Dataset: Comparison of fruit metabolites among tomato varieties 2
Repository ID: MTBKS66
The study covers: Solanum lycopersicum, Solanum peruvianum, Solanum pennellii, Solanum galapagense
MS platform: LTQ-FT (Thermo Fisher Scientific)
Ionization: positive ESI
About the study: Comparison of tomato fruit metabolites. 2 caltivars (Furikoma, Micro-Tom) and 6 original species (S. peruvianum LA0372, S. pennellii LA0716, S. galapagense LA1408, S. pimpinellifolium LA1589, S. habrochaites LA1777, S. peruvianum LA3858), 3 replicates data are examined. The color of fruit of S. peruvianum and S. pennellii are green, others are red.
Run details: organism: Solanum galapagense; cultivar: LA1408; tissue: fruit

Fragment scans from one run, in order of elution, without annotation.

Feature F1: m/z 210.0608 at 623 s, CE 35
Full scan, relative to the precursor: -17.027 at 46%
m/e | 192.957 | 175.061
INTENSITY | 1000 | 59

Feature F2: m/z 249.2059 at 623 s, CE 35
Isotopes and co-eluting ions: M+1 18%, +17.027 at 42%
m/e | 231.139 | 193.168 | 189.166 | 175.070 | 173.089 | 117.154
INTENSITY | 100 | 25 | 21 | 76 | 1000 | 93

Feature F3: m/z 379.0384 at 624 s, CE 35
m/e | 310.975 | 309.995
INTENSITY | 1000 | 320

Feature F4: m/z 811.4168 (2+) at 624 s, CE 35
m/e | 1222.448 | 1221.592 | 1166.559 | 1165.552 | 1164.664 | 1066.442 | 995.423 | 794.138 | 793.369 | 789.042 | 788.372 | 737.947 | 736.947 | 728.067 | 723.492 | 722.845 | 680.353 | 666.282
INTENSITY | 69 | 33 | 43 | 168 | 77 | 66 | 32 | 90 | 61 | 83 | 141 | 37 | 1000 | 47 | 32 | 115 | 500 | 108

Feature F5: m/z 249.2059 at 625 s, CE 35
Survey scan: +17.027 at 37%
m/e | 231.068 | 203.046 | 193.126 | 189.149 | 175.121 | 173.072 | 117.083 | 114.980 | 100.972
INTENSITY | 193 | 65 | 39 | 61 | 73 | 1000 | 116 | 355 | 58

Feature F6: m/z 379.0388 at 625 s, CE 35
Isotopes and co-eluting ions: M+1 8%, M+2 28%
m/e | 310.943 | 309.973
INTENSITY | 1000 | 299

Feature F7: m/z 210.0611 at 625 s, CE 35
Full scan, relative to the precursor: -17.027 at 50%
m/e | 192.897 | 175.074
INTENSITY | 1000 | 61

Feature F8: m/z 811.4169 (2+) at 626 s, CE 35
m/e | 1223.518 | 1222.554 | 1166.504 | 1165.492 | 1164.507 | 1066.480 | 1065.569 | 995.467 | 794.110 | 793.273 | 788.533 | 737.483 | 736.757 | 728.095 | 723.519 | 722.845 | 680.375 | 666.262
INTENSITY | 42 | 71 | 69 | 202 | 94 | 67 | 42 | 52 | 99 | 53 | 280 | 332 | 1000 | 69 | 44 | 116 | 660 | 158

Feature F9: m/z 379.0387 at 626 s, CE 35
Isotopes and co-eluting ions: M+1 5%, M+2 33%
m/e | 310.975 | 310.006
INTENSITY | 1000 | 316

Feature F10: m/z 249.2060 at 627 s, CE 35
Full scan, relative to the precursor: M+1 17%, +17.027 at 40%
m/e | 231.101 | 221.173 | 193.237 | 189.215 | 174.936 | 172.999 | 133.085 | 117.152 | 115.066 | 101.134 | 86.122
INTENSITY | 100 | 20 | 26 | 41 | 85 | 1000 | 25 | 107 | 323 | 47 | 30

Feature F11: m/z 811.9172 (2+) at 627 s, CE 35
m/e | 1223.620 | 1222.607 | 1166.462 | 1165.490 | 1164.416 | 1067.491 | 1066.465 | 794.048 | 789.016 | 737.917 | 737.192 | 728.463 | 723.463 | 722.732 | 680.942 | 680.168 | 666.954 | 666.059
INTENSITY | 45 | 49 | 123 | 95 | 35 | 36 | 45 | 89 | 263 | 170 | 1000 | 55 | 117 | 52 | 419 | 198 | 122 | 37

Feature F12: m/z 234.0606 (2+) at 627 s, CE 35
m/e | 225.102 | 216.228 | 215.606 | 205.992 | 199.616 | 198.129 | 193.061 | 189.805 | 188.041 | 186.265 | 182.161 | 176.172 | 168.197 | 149.231 | 148.278 | 125.075 | 111.166 | 107.022
INTENSITY | 156 | 1000 | 255 | 337 | 361 | 420 | 618 | 196 | 154 | 254 | 226 | 179 | 649 | 347 | 184 | 171 | 182 | 156

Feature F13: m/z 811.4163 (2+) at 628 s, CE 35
m/e | 1222.571 | 1166.557 | 1165.500 | 1164.488 | 1066.503 | 1065.444 | 995.457 | 802.221 | 793.606 | 789.066 | 788.350 | 736.954 | 728.143 | 722.995 | 681.047 | 680.284 | 667.016 | 666.212
INTENSITY | 50 | 60 | 154 | 52 | 57 | 38 | 35 | 28 | 73 | 47 | 113 | 1000 | 46 | 120 | 125 | 379 | 37 | 98

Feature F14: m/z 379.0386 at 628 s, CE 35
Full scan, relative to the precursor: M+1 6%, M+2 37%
m/e | 311.044 | 310.109
INTENSITY | 1000 | 353

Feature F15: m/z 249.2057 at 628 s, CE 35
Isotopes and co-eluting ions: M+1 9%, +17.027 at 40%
m/e | 231.109 | 189.046 | 174.969 | 173.107 | 117.075 | 115.065 | 101.138
INTENSITY | 94 | 42 | 95 | 1000 | 106 | 314 | 47

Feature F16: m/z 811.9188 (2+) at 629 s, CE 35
m/e | 1223.567 | 1222.506 | 1166.583 | 1165.700 | 1164.470 | 1066.554 | 802.535 | 794.607 | 793.997 | 788.978 | 738.034 | 737.403 | 736.802 | 723.391 | 681.042 | 680.315 | 667.471 | 666.781
INTENSITY | 110 | 77 | 195 | 211 | 88 | 90 | 60 | 74 | 106 | 374 | 342 | 1000 | 667 | 249 | 500 | 465 | 71 | 179

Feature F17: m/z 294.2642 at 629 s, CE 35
m/e | 249.017
INTENSITY | 1000

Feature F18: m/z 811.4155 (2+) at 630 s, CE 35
m/e | 1222.557 | 1221.753 | 1166.525 | 1165.582 | 1164.574 | 1066.488 | 1065.444 | 802.054 | 794.688 | 793.651 | 789.081 | 788.288 | 736.937 | 728.075 | 722.920 | 680.491 | 679.817 | 666.389
INTENSITY | 59 | 33 | 53 | 157 | 64 | 69 | 43 | 36 | 26 | 89 | 68 | 127 | 1000 | 39 | 146 | 408 | 86 | 116

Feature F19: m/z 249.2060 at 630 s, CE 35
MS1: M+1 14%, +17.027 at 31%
m/e | 231.201 | 203.052 | 193.063 | 189.134 | 174.982 | 173.008 | 171.829 | 159.165 | 117.004 | 115.039
INTENSITY | 98 | 67 | 37 | 42 | 175 | 1000 | 25 | 22 | 191 | 335

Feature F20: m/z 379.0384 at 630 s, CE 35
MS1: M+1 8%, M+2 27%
m/e | 311.035 | 310.131
INTENSITY | 1000 | 400

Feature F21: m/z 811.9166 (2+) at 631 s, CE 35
m/e | 1223.534 | 1166.541 | 1165.556 | 1164.488 | 1067.382 | 1066.404 | 794.444 | 793.743 | 789.515 | 788.862 | 737.469 | 736.731 | 728.491 | 723.568 | 722.897 | 680.983 | 680.147 | 666.722
INTENSITY | 72 | 145 | 100 | 57 | 59 | 53 | 57 | 58 | 51 | 195 | 1000 | 386 | 40 | 106 | 71 | 423 | 212 | 124

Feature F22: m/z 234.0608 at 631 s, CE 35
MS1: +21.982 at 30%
m/e | 224.971 | 218.158 | 217.010 | 216.268 | 211.072 | 206.149 | 198.120 | 192.952 | 190.131 | 188.120 | 180.121 | 172.022 | 168.096 | 156.192 | 149.192 | 135.131 | 130.053 | 121.055
INTENSITY | 196 | 70 | 339 | 1000 | 187 | 347 | 198 | 399 | 115 | 144 | 153 | 106 | 237 | 89 | 109 | 68 | 71 | 97

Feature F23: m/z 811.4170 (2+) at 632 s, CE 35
m/e | 1222.561 | 1221.562 | 1166.623 | 1165.515 | 1164.401 | 1066.479 | 1065.520 | 793.699 | 788.997 | 788.310 | 737.879 | 736.936 | 727.992 | 722.963 | 680.478 | 679.829 | 666.536 | 665.863
INTENSITY | 66 | 31 | 56 | 152 | 42 | 74 | 31 | 132 | 86 | 167 | 41 | 1000 | 46 | 143 | 404 | 69 | 128 | 34

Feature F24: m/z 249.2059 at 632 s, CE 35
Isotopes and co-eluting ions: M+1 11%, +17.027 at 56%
m/e | 230.948 | 189.140 | 175.158 | 173.062 | 117.096 | 115.004 | 101.085
INTENSITY | 63 | 24 | 74 | 1000 | 110 | 324 | 67

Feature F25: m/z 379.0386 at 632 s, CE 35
m/e | 310.967 | 309.999
INTENSITY | 1000 | 293

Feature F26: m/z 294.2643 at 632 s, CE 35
m/e | 249.076 | 173.031
INTENSITY | 1000 | 31

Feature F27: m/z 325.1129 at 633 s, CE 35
m/e | 288.897 | 288.281 | 271.134 | 269.201 | 268.163 | 212.078 | 162.867
INTENSITY | 150 | 24 | 38 | 365 | 1000 | 35 | 23

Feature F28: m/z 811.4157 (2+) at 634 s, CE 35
m/e | 1222.602 | 1221.641 | 1166.488 | 1165.455 | 1164.457 | 1066.503 | 1065.657 | 801.959 | 793.615 | 788.543 | 737.485 | 736.796 | 728.429 | 722.754 | 680.946 | 680.181 | 666.943 | 666.232
INTENSITY | 111 | 51 | 64 | 223 | 91 | 74 | 64 | 48 | 122 | 262 | 346 | 1000 | 53 | 115 | 177 | 551 | 57 | 100

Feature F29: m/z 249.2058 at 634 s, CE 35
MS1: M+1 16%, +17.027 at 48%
m/e | 231.117 | 189.115 | 175.048 | 172.977 | 117.119 | 101.098
INTENSITY | 93 | 24 | 90 | 1000 | 124 | 59

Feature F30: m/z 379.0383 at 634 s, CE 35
m/e | 310.976 | 309.982
INTENSITY | 1000 | 299

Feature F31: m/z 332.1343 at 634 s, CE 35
m/e | 314.141 | 170.153 | 152.109
INTENSITY | 1000 | 89 | 81

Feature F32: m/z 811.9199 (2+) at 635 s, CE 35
m/e | 1223.518 | 1166.526 | 1165.545 | 1164.491 | 1066.481 | 802.570 | 794.113 | 788.959 | 737.973 | 737.341 | 736.651 | 729.108 | 723.476 | 722.651 | 680.902 | 680.182 | 667.114 | 666.093
INTENSITY | 73 | 178 | 164 | 54 | 57 | 70 | 138 | 314 | 259 | 1000 | 345 | 53 | 162 | 51 | 441 | 239 | 154 | 98

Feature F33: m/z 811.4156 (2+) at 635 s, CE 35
m/e | 1222.517 | 1166.546 | 1165.438 | 1164.496 | 1066.413 | 995.528 | 801.887 | 793.989 | 793.369 | 788.449 | 737.490 | 736.770 | 723.560 | 722.787 | 680.534 | 679.791 | 666.505 | 665.849
INTENSITY | 73 | 63 | 195 | 85 | 77 | 45 | 55 | 104 | 57 | 221 | 291 | 1000 | 61 | 96 | 562 | 93 | 101 | 55

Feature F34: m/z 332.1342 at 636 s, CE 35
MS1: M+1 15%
m/e | 314.113 | 170.177 | 152.179
INTENSITY | 1000 | 78 | 66

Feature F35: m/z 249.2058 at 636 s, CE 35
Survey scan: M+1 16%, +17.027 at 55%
m/e | 231.219 | 221.157 | 203.026 | 193.244 | 189.150 | 175.043 | 172.987 | 117.068 | 101.093 | 86.085
INTENSITY | 81 | 24 | 22 | 26 | 37 | 106 | 1000 | 117 | 49 | 23

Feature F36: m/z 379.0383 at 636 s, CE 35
m/e | 310.970 | 309.976
INTENSITY | 1000 | 318

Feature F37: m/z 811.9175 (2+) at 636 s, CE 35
m/e | 1223.583 | 1166.578 | 1165.569 | 1164.506 | 1067.517 | 1066.536 | 802.548 | 794.428 | 788.889 | 738.110 | 737.394 | 736.737 | 728.529 | 723.350 | 680.935 | 680.198 | 666.798 | 666.187
INTENSITY | 81 | 178 | 118 | 74 | 77 | 65 | 59 | 94 | 208 | 254 | 1000 | 449 | 65 | 99 | 462 | 253 | 110 | 83

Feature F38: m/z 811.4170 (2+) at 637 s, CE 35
m/e | 1222.451 | 1166.553 | 1165.479 | 1164.476 | 1066.526 | 995.505 | 802.192 | 793.591 | 789.032 | 788.320 | 737.975 | 736.878 | 728.143 | 723.541 | 722.829 | 680.378 | 667.071 | 666.164
INTENSITY | 56 | 50 | 149 | 62 | 44 | 27 | 34 | 105 | 56 | 99 | 42 | 1000 | 53 | 32 | 96 | 523 | 29 | 76

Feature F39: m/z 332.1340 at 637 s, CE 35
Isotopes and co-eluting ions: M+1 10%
m/e | 314.191 | 170.071 | 152.152 | 108.085
INTENSITY | 1000 | 81 | 75 | 26

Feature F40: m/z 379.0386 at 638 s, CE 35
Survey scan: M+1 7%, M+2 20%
m/e | 310.987 | 310.002
INTENSITY | 1000 | 326

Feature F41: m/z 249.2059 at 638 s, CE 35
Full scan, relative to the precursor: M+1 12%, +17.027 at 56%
m/e | 231.020 | 202.946 | 193.064 | 189.196 | 175.086 | 173.027 | 133.175 | 117.144 | 114.982 | 101.029
INTENSITY | 129 | 39 | 25 | 46 | 90 | 1000 | 25 | 152 | 321 | 71

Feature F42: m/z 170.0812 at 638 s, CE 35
m/e | 152.021
INTENSITY | 1000

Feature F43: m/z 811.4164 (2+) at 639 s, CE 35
m/e | 1222.637 | 1221.568 | 1166.514 | 1165.419 | 1164.405 | 1066.515 | 1065.476 | 994.411 | 793.595 | 788.634 | 737.907 | 736.916 | 728.161 | 722.929 | 680.519 | 679.896 | 666.974 | 666.232
INTENSITY | 71 | 27 | 37 | 162 | 71 | 50 | 30 | 34 | 54 | 190 | 46 | 1000 | 40 | 133 | 396 | 142 | 44 | 127

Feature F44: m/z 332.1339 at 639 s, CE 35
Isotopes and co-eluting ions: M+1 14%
m/e | 314.148 | 170.056 | 152.095 | 136.136
INTENSITY | 1000 | 81 | 64 | 20

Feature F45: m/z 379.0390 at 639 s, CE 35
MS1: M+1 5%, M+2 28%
m/e | 310.998 | 309.979
INTENSITY | 1000 | 291

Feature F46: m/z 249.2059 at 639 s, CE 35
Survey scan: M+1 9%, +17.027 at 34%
m/e | 231.034 | 174.934 | 173.110 | 117.139 | 115.020
INTENSITY | 52 | 72 | 1000 | 149 | 331

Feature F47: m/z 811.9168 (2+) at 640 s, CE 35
m/e | 1223.455 | 1222.432 | 1166.569 | 1165.478 | 1164.546 | 1067.547 | 802.777 | 794.212 | 789.015 | 737.569 | 736.927 | 728.313 | 723.341 | 722.373 | 680.942 | 680.154 | 666.990 | 666.262
INTENSITY | 92 | 62 | 179 | 152 | 90 | 98 | 66 | 144 | 313 | 1000 | 716 | 70 | 216 | 59 | 562 | 258 | 180 | 110

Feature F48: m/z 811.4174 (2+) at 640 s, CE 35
m/e | 1222.517 | 1166.472 | 1165.465 | 1164.496 | 1066.492 | 995.462 | 802.135 | 794.344 | 793.512 | 788.547 | 737.538 | 736.779 | 728.118 | 723.023 | 681.005 | 680.255 | 666.469 | 665.729
INTENSITY | 92 | 69 | 213 | 61 | 70 | 45 | 56 | 45 | 87 | 277 | 293 | 1000 | 79 | 180 | 183 | 564 | 148 | 32

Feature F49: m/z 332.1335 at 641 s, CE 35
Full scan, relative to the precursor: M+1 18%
m/e | 314.174 | 170.145 | 152.094
INTENSITY | 1000 | 78 | 70

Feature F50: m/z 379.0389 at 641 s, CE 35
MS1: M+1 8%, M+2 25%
m/e | 310.977 | 310.006
INTENSITY | 1000 | 306

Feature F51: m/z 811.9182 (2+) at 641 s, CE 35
m/e | 1223.548 | 1166.526 | 1165.508 | 1164.459 | 1067.437 | 1066.481 | 794.607 | 793.764 | 789.549 | 788.854 | 737.523 | 736.826 | 728.526 | 723.436 | 681.402 | 680.589 | 679.739 | 666.668
INTENSITY | 80 | 170 | 126 | 78 | 66 | 56 | 101 | 64 | 74 | 261 | 1000 | 542 | 66 | 192 | 148 | 526 | 71 | 153

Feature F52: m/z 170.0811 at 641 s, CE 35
m/e | 152.073
INTENSITY | 1000

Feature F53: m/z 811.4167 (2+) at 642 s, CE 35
m/e | 1222.459 | 1166.550 | 1165.410 | 1164.370 | 1066.527 | 995.539 | 802.151 | 793.735 | 788.981 | 788.307 | 737.978 | 736.930 | 727.973 | 723.420 | 722.810 | 680.578 | 679.968 | 666.299
INTENSITY | 70 | 47 | 138 | 41 | 61 | 30 | 37 | 82 | 60 | 166 | 34 | 1000 | 60 | 49 | 78 | 287 | 151 | 147

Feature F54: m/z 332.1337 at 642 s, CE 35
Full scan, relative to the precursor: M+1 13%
m/e | 314.103 | 170.198 | 152.100
INTENSITY | 1000 | 87 | 72

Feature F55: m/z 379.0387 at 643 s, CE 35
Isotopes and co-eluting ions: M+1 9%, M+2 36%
m/e | 310.949 | 309.977
INTENSITY | 1000 | 325

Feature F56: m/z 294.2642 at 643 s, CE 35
m/e | 249.144 | 173.052
INTENSITY | 1000 | 23

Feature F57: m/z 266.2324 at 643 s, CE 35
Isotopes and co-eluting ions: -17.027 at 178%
m/e | 249.182 | 248.092 | 239.015 | 237.972 | 229.969 | 223.095 | 222.140 | 202.062 | 195.074 | 185.030 | 174.982 | 173.942 | 167.115 | 166.022 | 140.139 | 138.075
INTENSITY | 94 | 107 | 66 | 1000 | 68 | 24 | 32 | 646 | 64 | 38 | 50 | 97 | 27 | 180 | 23 | 100

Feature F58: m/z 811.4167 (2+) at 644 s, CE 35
m/e | 1222.477 | 1166.573 | 1165.563 | 1164.487 | 1066.484 | 1065.638 | 802.094 | 793.673 | 789.017 | 788.268 | 737.956 | 736.948 | 727.861 | 723.666 | 722.831 | 680.500 | 679.886 | 666.454
INTENSITY | 60 | 42 | 161 | 77 | 54 | 49 | 60 | 60 | 62 | 133 | 47 | 1000 | 44 | 39 | 114 | 448 | 105 | 124

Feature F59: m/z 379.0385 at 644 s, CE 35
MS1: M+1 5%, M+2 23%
m/e | 310.958 | 309.958
INTENSITY | 1000 | 312

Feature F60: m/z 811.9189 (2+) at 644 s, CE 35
m/e | 1223.546 | 1222.572 | 1166.562 | 1165.504 | 1164.455 | 1066.496 | 794.057 | 789.464 | 788.807 | 738.007 | 737.261 | 736.301 | 723.480 | 722.869 | 680.959 | 680.194 | 666.825 | 666.164
INTENSITY | 50 | 42 | 120 | 93 | 47 | 47 | 95 | 60 | 188 | 168 | 1000 | 109 | 75 | 46 | 383 | 210 | 76 | 57
